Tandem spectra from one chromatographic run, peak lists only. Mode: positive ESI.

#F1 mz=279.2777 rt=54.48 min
149.0986:100 191.0315:3 201.1533:7 205.1041:33 219.1401:62 223.1678:4 237.9922:2 243.3053:3 261.1482:4

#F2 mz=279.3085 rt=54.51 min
149.1398:96 167.1485:1 201.1689:9 205.1011:32 215.1499:2 219.1266:100 220.1480:2 223.2106:2 243.2374:4 263.1168:3

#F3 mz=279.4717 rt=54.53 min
149.1133:100 191.1060:4 199.1793:4 201.1465:22 205.1438:79 219.1147:92 220.1160:4 223.1239:6 243.3051:3 261.2624:4

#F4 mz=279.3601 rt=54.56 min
137.0544:2 149.1021:100 173.1792:2 201.1005:3 205.1578:48 219.1452:50 238.0854:2

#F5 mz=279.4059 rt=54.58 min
149.1102:100 167.8985:2 191.0727:3 201.1455:1 205.1327:34 219.1303:54 220.1245:1 233.1796:2 243.1120:2 261.1482:1

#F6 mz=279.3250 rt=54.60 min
149.1209:100 167.1166:2 201.1042:6 203.9942:1 205.1663:32 219.1452:86 221.2107:4 233.2418:1 255.8990:4 261.0857:3

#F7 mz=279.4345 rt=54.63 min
149.1013:82 191.1081:11 201.1810:10 205.1728:50 219.1250:100 223.2107:4 243.1171:2 251.1484:3 263.2410:1

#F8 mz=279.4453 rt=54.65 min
149.1143:100 150.1485:2 167.0851:3 191.1696:3 201.0389:18 204.8028:8 205.1160:55 215.0235:5 219.1106:66 223.0251:6

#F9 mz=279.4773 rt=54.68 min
149.1239:100 150.1159:1 159.0545:2 201.1533:10 205.1431:50 219.1352:76 223.1193:1 237.9919:2 261.1487:3

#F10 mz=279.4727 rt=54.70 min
149.1234:100 167.1540:3 201.1216:9 204.7798:8 205.1364:53 207.0228:1 215.1480:1 219.1210:64 255.9605:2

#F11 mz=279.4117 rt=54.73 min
149.1233:100 173.2107:4 201.1329:21 205.1830:50 219.1393:90 237.1660:5 237.9611:4 243.2194:6

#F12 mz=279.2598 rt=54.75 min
149.0964:100 167.1726:3 173.0859:2 201.0677:5 205.1518:39 219.1344:35 220.0857:1 223.1337:7 243.2107:3 261.2631:2

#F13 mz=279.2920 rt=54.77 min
149.1331:100 167.1029:6 191.1837:6 201.1339:11 205.1393:32 219.1225:43 223.1608:2 243.1637:2 251.2420:2 261.1626:2

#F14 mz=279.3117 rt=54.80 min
149.1014:100 201.1305:11 205.1206:33 219.1119:40 223.1481:4 238.0110:3 261.1151:5

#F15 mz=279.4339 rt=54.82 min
149.1191:100 166.9717:4 179.2105:4 201.0853:16 204.7626:15 205.1171:65 219.1234:86 220.1481:3 223.1355:7 237.2002:3

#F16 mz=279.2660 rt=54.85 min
149.1169:100 167.1795:2 177.1481:1 191.1484:2 201.0760:8 205.1065:21 215.2731:3 219.1223:35 223.1766:8 237.1981:4

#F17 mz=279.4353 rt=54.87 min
147.1481:4 149.1087:100 151.1796:2 165.1483:2 201.0829:11 205.1290:57 215.2206:2 219.1324:60 223.2643:2 261.3049:2

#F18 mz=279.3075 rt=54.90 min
149.1457:100 187.0863:4 201.0813:16 204.7607:10 205.1304:70 219.1358:81 220.0858:4 223.1480:9 248.3046:4 260.9607:5

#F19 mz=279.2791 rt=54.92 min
149.0877:100 167.2034:5 201.1006:9 204.8053:3 205.1750:40 219.0988:65 223.0859:1

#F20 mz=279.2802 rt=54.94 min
149.1519:100 163.0536:2 188.2106:3 201.1645:4 205.1314:43 219.1385:49 223.1479:2 232.1165:3 261.1822:1

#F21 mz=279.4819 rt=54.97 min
149.1167:100 150.1168:1 167.1190:3 201.0717:9 205.1599:44 218.8104:4 219.1463:58 243.2730:3

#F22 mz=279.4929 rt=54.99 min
149.1142:100 150.0573:3 191.1005:2 201.0971:9 205.0920:38 219.1107:77 223.1128:5 255.9292:2 258.9919:2 261.2458:3

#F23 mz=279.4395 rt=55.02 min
121.1170:2 149.1362:100 201.0980:38 205.1567:54 219.1768:100 223.1829:7

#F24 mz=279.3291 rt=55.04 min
149.1169:100 167.0993:2 191.1276:4 201.1618:17 205.1333:33 219.1006:73 233.2107:3 236.0234:3 243.2471:2 261.1823:6

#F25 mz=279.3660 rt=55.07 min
149.0953:100 173.2108:4 184.2106:2 191.1974:3 201.1429:7 205.1485:45 219.1365:40 223.1421:5 238.1479:4 256.7109:3

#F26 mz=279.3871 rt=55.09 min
149.1265:100 162.1476:2 167.0560:2 187.1583:3 191.2210:2 201.1426:9 205.1307:63 219.0952:73 256.0544:2 261.1796:2

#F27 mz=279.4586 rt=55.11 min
149.1176:100 167.0547:2 201.1108:8 204.1477:2 205.0519:68 206.1932:6 215.1405:7 219.1233:71 223.2286:4 261.2173:10

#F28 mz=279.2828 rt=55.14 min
149.1193:99 167.1483:2 191.2382:7 201.0925:21 204.7771:5 205.1343:31 219.1382:100 223.1950:9 233.1483:5

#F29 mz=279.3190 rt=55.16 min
149.1207:100 167.0304:1 191.1320:4 201.1393:6 205.1173:64 219.1477:78 223.1240:3 234.0858:3 243.2728:1 262.1479:2

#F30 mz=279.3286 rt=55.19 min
149.1429:100 150.1478:2 191.0855:2 201.1277:8 204.1183:8 205.1292:55 219.1237:66 222.0542:2 223.1476:4 261.2105:3

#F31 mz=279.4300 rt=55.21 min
149.1118:100 159.1170:2 161.2108:2 164.1796:2 191.1570:2 201.1691:12 205.1280:55 219.1172:49 223.1722:5 255.8671:2

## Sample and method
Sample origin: Chlosyne lacinia
Sample: extract: methanol:water 7:3; material: pupae; method: positive mode, ion trap
Study: C.lacinia e T. diversifolia
